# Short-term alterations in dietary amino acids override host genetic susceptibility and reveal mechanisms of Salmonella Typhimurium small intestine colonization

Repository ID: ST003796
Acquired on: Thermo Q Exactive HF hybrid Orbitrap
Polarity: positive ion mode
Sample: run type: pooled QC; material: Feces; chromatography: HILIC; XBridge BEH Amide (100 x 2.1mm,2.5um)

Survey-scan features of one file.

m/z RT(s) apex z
315.166 528 5.5e5 1
204.098 528 1.5e6 1
130.050 529 4.8e5 -
873.413 529 4.5e5 3
184.073 529 1.1e6 -
275.191 529 9.4e5 -
365.182 529 8.4e5 1
304.161 529 9.6e5 1
326.182 529 8.6e5 1
205.082 529 2.1e6 1
272.135 530 2.0e6 1
347.229 530 1.5e6 -
331.234 530 8.5e5 1
571.345 530 7.1e5 1
190.163 530 2.0e6 1
527.753 530 8.4e5 2
564.314 531 7.5e5 1
360.150 531 3.3e6 1
442.192 531 1.1e6 1
293.134 532 4.6e5 -
234.109 532 1.5e6 -
415.193 532 1.2e6 -
374.240 533 3.0e6 1
249.108 533 1.1e6 1
556.236 533 9.4e5 1
347.156 533 8.6e5 1
373.245 533 5.7e5 1
389.239 534 9.3e5 1
258.108 534 6.4e5 1
257.124 534 5.2e5 -
259.140 534 1.3e6 1
434.225 534 1.6e6 1
457.240 534 5.8e5 1
317.218 534 2.5e6 1
310.176 535 1.4e6 -
189.171 535 7.4e5 -
383.204 535 7.2e5 1
472.288 535 6.3e5 -
349.190 535 5.3e5 1
127.039 535 4.8e5 -
325.113 535 1.2e6 1
418.266 535 1.2e6 -
343.123 535 7.5e5 1
505.176 535 6.6e5 1
309.129 535 5.4e5 -
444.258 535 4.9e5 -
871.947 535 4.4e5 2
528.162 535 4.3e5 1
523.206 535 5.4e5 -
305.146 536 8.4e5 1
527.158 536 2.0e6 -
406.146 536 6.4e5 1
663.311 536 1.6e6 -
425.239 536 6.0e5 1
417.271 536 5.4e5 -
89.108 536 4.9e5 -
72.081 537 1.1e6 -
319.125 537 5.9e5 1
531.314 537 2.4e6 1
303.203 537 1.7e6 1
663.813 537 1.2e6 -
445.277 537 5.1e5 -
664.314 537 4.4e5 -
476.272 538 1.6e6 -
531.289 538 6.1e5 -
161.129 538 2.6e6 -
375.235 538 2.2e6 1
342.139 539 3.4e6 1
389.690 539 8.8e5 2
364.121 539 8.0e5 1
778.373 539 4.4e5 1
403.255 539 6.9e5 -
221.085 540 4.9e5 -
361.208 541 8.9e5 1
453.209 541 6.0e5 2
601.367 541 7.7e5 1
410.725 541 5.4e5 2
238.092 542 2.1e6 -
262.103 542 7.4e5 -
263.087 542 3.7e6 -
356.193 542 5.6e5 1
276.155 542 4.8e5 -
670.856 542 4.7e5 -
202.071 542 4.6e5 -
341.218 542 4.2e5 -
193.082 542 1.3e6 1
401.178 542 7.3e5 -
361.244 542 7.0e5 1
290.085 542 4.4e5 -
234.108 543 1.8e6 -
332.095 543 7.3e5 -
190.082 543 5.9e5 -
232.082 543 5.2e5 -
491.225 543 4.9e5 -
312.118 543 4.4e5 -
492.192 543 7.2e5 -
292.113 543 5.7e5 -
345.225 543 4.4e5 -
398.203 544 6.6e5 1
444.282 544 1.2e6 1
336.140 544 4.7e5 -
750.883 544 1.4e6 2
440.176 544 1.0e6 1
251.095 544 6.2e5 -
508.286 544 4.5e5 2
375.224 545 3.3e6 1
261.119 545 3.2e6 1
440.225 545 1.8e6 -
333.140 545 9.0e5 1
500.924 545 5.1e5 3
507.785 545 1.0e6 1
900.190 545 8.8e5 1
720.754 545 6.3e5 -
326.182 545 5.0e5 -
899.939 545 4.9e5 1
220.093 545 1.5e6 1
900.440 545 9.6e5 -
244.129 545 9.2e5 1
389.239 545 8.6e5 1
388.230 545 5.2e5 -
459.292 546 8.8e5 1
188.116 546 8.0e5 2
720.353 546 8.0e5 1
342.177 546 7.5e5 -
527.158 546 1.7e6 -
720.554 546 7.5e5 -
374.240 546 1.4e6 1
900.691 546 5.6e5 -
343.123 546 4.2e5 -
325.113 547 7.4e5 1
542.330 547 5.5e5 1
111.074 547 5.1e5 -
329.157 548 1.4e6 1
235.092 548 1.3e6 1
157.074 548 8.3e5 -
83.061 548 4.4e5 -
130.097 548 1.0e6 -
189.171 548 5.2e5 -
679.287 548 5.1e5 1
847.746 549 5.4e5 -
70.065 549 4.8e5 -
130.098 549 2.8e6 -
158.092 549 1.6e6 -
111.055 549 6.7e5 -
331.026 550 1.3e6 -
265.239 550 5.3e5 1
251.070 550 1.8e6 -
255.107 550 1.1e6 1
505.138 550 6.3e5 1
290.207 550 5.2e5 -
417.160 550 1.9e6 -
157.080 551 2.4e6 -
598.799 551 6.5e5 -
158.092 551 2.2e6 1
116.071 551 1.7e6 1
292.114 551 8.4e5 1
174.533 551 7.8e5 -
591.272 551 6.9e5 -
811.400 551 4.2e5 -
70.065 551 7.6e5 1
175.708 551 7.4e5 -
523.342 551 1.8e6 1
516.801 551 9.1e5 2
158.092 552 2.1e6 1
697.454 552 7.9e5 -
320.109 552 7.8e5 -
197.101 552 7.7e5 -
176.125 552 6.4e5 -
260.172 552 1.1e6 -
175.123 553 2.0e6 -
400.145 553 8.5e5 -
677.675 553 4.7e5 -
176.116 553 3.5e6 -
358.185 553 5.4e5 -
176.116 554 3.0e6 -
433.204 554 5.0e5 -
265.195 555 5.4e5 -
347.177 555 5.9e5 2
220.093 556 5.0e5 -
74.096 556 3.2e6 -
414.236 556 4.2e5 -
175.115 556 6.4e5 -
618.320 556 6.2e5 -
543.398 556 4.7e5 1
276.119 557 2.2e6 -
374.240 557 3.1e6 1
333.213 558 1.5e6 1
568.284 558 6.3e5 1
360.224 558 2.3e6 1
343.209 558 5.4e5 1
466.214 558 2.6e6 1
315.203 558 6.3e5 -
235.093 559 2.0e6 1
147.113 559 1.4e6 -
461.272 559 7.3e5 -
323.128 559 5.4e5 1
733.363 559 4.3e5 1
247.104 559 9.4e5 1
184.073 560 2.1e6 -
373.219 560 5.7e5 1
